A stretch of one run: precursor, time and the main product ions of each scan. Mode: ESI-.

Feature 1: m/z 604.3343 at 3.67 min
262.7890 999
264.7859 999
408.9720 999
545.2671 999
87.9672 500
92.9299 500
140.9744 500
195.9686 500
208.8471 500
261.1243 500
264.7722 500
338.6984 500
406.9768 500
409.9843 500

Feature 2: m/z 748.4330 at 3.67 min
445.3168 999
545.2540 666
604.3227 666
462.3274 333

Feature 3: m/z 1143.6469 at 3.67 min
1143.6337 999
92.9285 14
94.9249 14
748.4049 14
890.9877 14
1140.0062 14

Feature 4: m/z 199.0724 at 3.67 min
74.0254 999
99.9988 500

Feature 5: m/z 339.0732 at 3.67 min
175.0160 999
279.0745 999
146.8656 500
148.8647 500
207.0459 500
232.0168 500
249.0537 500

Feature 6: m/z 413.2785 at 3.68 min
405.0462 999
88.0384 500
119.0537 500
130.0854 500
144.9680 500
405.0801 500
80.9667 250
127.9451 250
135.0291 250
142.9718 250
145.0273 250
191.9843 250
197.0205 250
199.9642 250

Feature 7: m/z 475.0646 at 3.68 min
457.0585 999
145.0306 695
181.0453 278
223.0076 278
387.0334 278
439.0501 278
447.0594 278
447.0831 278
163.0304 139
267.0178 139
293.0692 139
311.0112 139
321.0677 139
387.0500 139

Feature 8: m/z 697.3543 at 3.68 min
697.3587 999
115.0420 71
195.9746 71
546.4821 71
547.4910 71
581.2963 71
94.9208 35
140.9745 35
241.0103 35
248.9761 35
293.0644 35
387.0500 35
411.3115 35
419.2287 35

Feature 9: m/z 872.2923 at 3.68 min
697.3587 999
697.3105 236
698.3610 236
828.4044 236
251.0290 118
315.0435 118
372.7109 118
568.9899 118
587.9825 118
588.6608 118
590.4998 118
608.4926 118
698.3870 118
836.4355 118

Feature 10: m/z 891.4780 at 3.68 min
873.4678 999
697.3513 445
873.5093 445
763.9420 297
873.0027 297
873.5342 297
873.9745 297
94.9236 148
626.5234 148
697.3699 148
697.3921 148
698.3610 148
841.3844 148
847.4479 148

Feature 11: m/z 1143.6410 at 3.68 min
1143.6392 999
891.4790 43
856.4749 22
872.4423 22
891.4329 22
891.5839 22
892.5030 22
892.5408 22

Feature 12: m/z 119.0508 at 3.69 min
59.0169 999

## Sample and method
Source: Homo sapiens
Acquired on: ABI Sciex 6600 TripleTOF
Strain: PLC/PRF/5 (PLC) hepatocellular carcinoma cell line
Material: Cultured cells
Genotype: circLARP2 knockout
This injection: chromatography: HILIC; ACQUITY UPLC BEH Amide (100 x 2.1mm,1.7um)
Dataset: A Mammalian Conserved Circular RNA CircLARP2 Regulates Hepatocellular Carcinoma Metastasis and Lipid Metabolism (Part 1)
